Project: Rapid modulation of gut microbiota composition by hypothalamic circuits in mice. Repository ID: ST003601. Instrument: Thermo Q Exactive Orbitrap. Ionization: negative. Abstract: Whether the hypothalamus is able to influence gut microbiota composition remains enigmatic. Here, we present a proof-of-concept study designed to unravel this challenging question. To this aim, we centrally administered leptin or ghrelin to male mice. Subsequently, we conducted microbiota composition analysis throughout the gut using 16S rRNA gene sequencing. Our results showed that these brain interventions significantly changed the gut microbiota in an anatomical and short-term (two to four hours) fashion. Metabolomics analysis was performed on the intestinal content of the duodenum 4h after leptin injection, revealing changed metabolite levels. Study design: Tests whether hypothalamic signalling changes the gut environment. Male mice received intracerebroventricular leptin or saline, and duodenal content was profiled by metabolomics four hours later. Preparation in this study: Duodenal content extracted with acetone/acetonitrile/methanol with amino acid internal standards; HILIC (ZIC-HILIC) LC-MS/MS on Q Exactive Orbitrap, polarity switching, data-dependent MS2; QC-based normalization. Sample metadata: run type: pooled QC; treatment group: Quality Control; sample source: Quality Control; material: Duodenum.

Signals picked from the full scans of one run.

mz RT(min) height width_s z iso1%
340.1458 9.29 8.9e4 26 - -
94.0053 9.29 5.8e4 26 - -
317.0647 9.35 2.5e5 13 - -
138.9719 9.35 1.9e5 29 - -
355.1987 9.35 1.3e5 22 - -
141.8691 9.35 1.3e5 19 - -
399.2250 9.35 1.1e5 22 - -
458.2619 9.35 1.1e5 39 - -
319.0617 9.35 9.9e4 16 - -
194.9893 9.35 9.8e4 23 - -
177.0299 9.35 7.3e4 29 - -
166.0155 9.35 5.0e4 119 - -
352.1645 9.40 6.0e5 10 - -
165.0348 9.40 3.4e5 10 - -
338.1488 9.40 3.0e5 32 - -
255.0722 9.40 1.0e5 16 - -
417.2353 9.40 9.8e4 19 - -
143.8661 9.40 9.1e4 13 - -
453.2119 9.40 8.4e4 22 - -
310.9318 9.40 3.8e4 39 - -
83.0255 9.45 5.6e5 16 - -
68.9958 9.45 5.0e5 16 - -
209.0672 9.45 4.4e5 22 - -
302.1720 9.45 4.2e5 26 1 15
272.0620 9.45 4.0e5 16 - -
260.8156 9.45 3.9e5 10 - -
125.8743 9.45 3.8e5 13 - -
432.1924 9.45 3.3e5 10 - -
162.8345 9.45 2.5e5 26 - -
194.1040 9.45 2.5e5 13 - -
66.0097 9.45 2.4e5 96 - -
84.0096 9.45 1.2e5 39 - -
315.8338 9.45 1.2e5 22 - -
69.0094 9.45 8.8e4 48 - -
100.0048 9.45 8.7e4 58 - -
180.9006 9.45 8.0e4 32 - -
72.9932 9.45 7.8e4 132 - -
91.9907 9.45 7.7e4 93 - -
165.0315 9.45 7.2e4 39 - -
91.0227 9.45 6.2e4 23 - -
802.5613 9.45 4.0e4 29 - -
409.1859 9.51 5.4e5 13 - -
375.1705 9.51 5.2e5 16 - -
299.0983 9.51 3.7e5 16 - -
91.0270 9.51 3.4e5 26 - -
291.0665 9.51 3.2e5 10 - -
223.0860 9.51 2.3e5 16 - -
161.8768 9.51 2.2e5 19 - -
185.8665 9.51 2.2e5 22 - -
444.2462 9.51 2.0e5 22 - -
415.2197 9.51 1.7e5 29 - -
258.1092 9.51 1.4e5 16 - -
229.0050 9.51 9.9e4 58 - -
96.0099 9.51 9.7e4 99 - -
146.9398 9.51 9.3e4 67 - -
361.0909 9.51 9.3e4 16 - -
139.0049 9.51 5.8e4 102 - -
117.0570 9.51 4.0e4 39 - -
293.1141 9.56 5.6e5 13 - -
86.0001 9.56 5.3e5 132 - -
90.9805 9.56 2.9e5 35 - -
146.0834 9.56 2.4e5 10 - -
238.0207 9.56 1.5e5 23 - -
90.9905 9.56 8.4e4 74 - -
114.9911 9.56 5.4e4 83 - -
114.0209 9.56 4.9e4 26 - -
104.9550 9.56 4.1e4 26 - -
235.9538 9.62 6.4e5 13 - -
130.9585 9.62 5.7e5 26 - -
68.9958 9.62 5.6e5 13 - -
385.2094 9.62 5.3e5 16 1 19
254.0153 9.62 5.2e5 26 - -
245.1142 9.62 4.2e5 19 - -
316.1515 9.62 3.8e5 13 - -
248.9218 9.62 3.6e5 26 - -
286.9118 9.62 3.5e5 13 - -
209.9347 9.62 2.8e5 13 - -
290.1177 9.62 2.5e5 23 - -
320.1287 9.62 2.2e5 19 - -
132.9558 9.62 2.0e5 35 - -
130.9312 9.62 1.9e5 70 - -
122.0869 9.62 1.8e5 13 - -
288.9088 9.62 1.6e5 10 - -
170.8717 9.62 1.5e5 19 - -
144.9929 9.62 1.4e5 51 - -
326.0945 9.62 1.3e5 26 - -
344.1831 9.62 1.2e5 13 - -
219.9635 9.62 1.1e5 13 - -
498.2905 9.62 1.1e5 23 - -
173.9584 9.62 1.0e5 16 - -
211.9317 9.62 1.0e5 16 - -
232.9250 9.62 1.0e5 16 - -
255.0575 9.62 8.9e4 13 - -
107.9950 9.62 6.7e4 80 - -
197.0228 9.62 6.2e4 19 - -
154.9484 9.62 6.2e4 19 - -
84.9436 9.62 5.3e4 32 - -
162.8951 9.62 4.8e4 32 - -
136.0361 9.62 2.9e4 29 - -
406.1944 9.67 3.2e5 13 - -
459.2458 9.67 2.3e5 19 - -
403.2197 9.67 1.9e5 10 - -
642.3479 9.67 1.9e5 16 - -
142.9828 9.67 1.7e5 32 - -
439.1966 9.67 1.5e5 10 - -
157.9773 9.67 1.5e5 19 - -
133.0102 9.67 1.5e5 38 - -
103.0047 9.67 8.4e4 96 - -
429.2352 9.67 7.5e4 29 - -
118.9053 9.67 6.3e4 70 - -
116.9084 9.67 5.9e4 80 - -
144.9246 9.67 4.4e4 23 - -
594.2410 9.72 6.0e5 13 1 32
150.0241 9.72 5.9e5 13 - -
219.0813 9.72 4.6e5 19 1 9
334.1441 9.72 4.3e5 13 - -
253.0960 9.72 3.6e5 10 - -
330.1671 9.72 3.3e5 32 1 16
357.2144 9.72 2.7e5 13 - -
512.2683 9.72 2.1e5 35 - -
488.2720 9.72 1.7e5 13 - -
294.1227 9.72 1.7e5 19 - -
314.1720 9.72 1.6e5 35 - -
214.8805 9.72 1.4e5 32 - -
470.2619 9.72 1.3e5 16 - -
395.1699 9.72 1.3e5 45 - -
313.0531 9.72 1.0e5 16 - -
159.9730 9.72 9.6e4 35 - -
456.2461 9.72 8.6e4 19 - -
152.9874 9.72 5.9e4 116 - -
62.9853 9.72 5.2e4 77 - -
259.8158 9.78 5.5e5 19 - -
278.1143 9.78 4.8e5 10 - -
159.8797 9.78 3.0e5 19 - -
545.2924 9.78 2.4e5 10 - -
212.0241 9.78 2.1e5 13 - -
80.9656 9.78 2.1e5 16 - -
463.1862 9.78 1.7e5 13 - -
368.1591 9.78 1.3e5 13 - -
280.1147 9.78 9.2e4 19 - -
259.1295 9.83 4.6e5 29 - -
367.1720 9.83 2.0e5 10 - -
292.1298 9.83 1.8e5 13 - -
341.1831 9.83 1.1e5 29 - -
192.9295 9.83 5.1e4 64 - -
94.9813 9.83 4.5e4 32 - -
87.0094 9.88 5.9e5 102 - -
149.0465 9.88 5.1e5 16 - -
370.1573 9.88 4.8e5 10 - -
68.9958 9.88 4.6e5 25 - -
293.0488 9.88 3.6e5 13 - -
397.1827 9.88 3.2e5 10 - -
306.9992 9.88 2.1e5 16 - -
217.0378 9.88 1.8e5 13 - -
215.0228 9.88 1.8e5 16 - -
219.0345 9.88 1.5e5 13 - -
285.0826 9.88 1.5e5 16 - -
387.1883 9.88 1.4e5 19 - -
85.0299 9.88 1.3e5 16 - -
445.2302 9.88 1.2e5 16 - -
308.9963 9.88 9.5e4 19 - -
125.0257 9.88 9.3e4 13 - -
82.9465 9.88 6.0e4 106 - -
529.2974 9.88 4.8e4 23 - -
502.2506 9.88 4.1e4 35 - -
329.1830 9.94 4.1e5 16 - -
332.1826 9.94 3.3e5 16 - -
401.2043 9.94 2.9e5 16 - -
248.0539 9.94 2.5e5 13 - -
391.1656 9.94 1.8e5 9 - -
394.1620 9.94 1.5e5 10 - -
412.2198 9.94 1.2e5 19 - -
417.2359 9.94 1.2e5 13 - -
430.2305 9.94 1.1e5 16 - -
486.2567 9.94 7.0e4 23 - -
474.2562 9.94 6.1e4 41 - -
386.2045 9.99 4.2e5 13 - -
390.8703 9.99 2.6e5 38 1 24
365.1595 9.99 2.2e5 9 - -
359.1936 9.99 1.9e5 38 - -
324.1332 9.99 1.8e5 32 - -
444.2459 9.99 1.7e5 13 - -
358.1177 9.99 1.1e5 19 - -
326.1304 9.99 6.3e4 54 - -
385.1366 9.99 6.3e4 16 - -
159.0674 9.99 6.2e4 67 - -
171.0674 9.99 4.0e4 44 - -
90.9814 10.04 3.4e5 84 - -
154.0465 10.04 2.7e5 13 - -
296.9814 10.04 2.6e5 22 - -
179.0680 10.04 1.6e5 16 - -
133.0197 10.04 1.2e5 45 - -
317.0101 10.04 1.1e5 13 - -
360.1778 10.04 8.2e4 25 - -
314.0993 10.04 6.7e4 19 - -
249.0912 10.09 2.9e5 9 - -
338.1486 10.09 1.4e5 16 - -
133.0224 10.09 6.8e4 22 - -
132.9745 10.09 3.3e4 54 - -
351.1436 10.15 4.8e5 13 - -
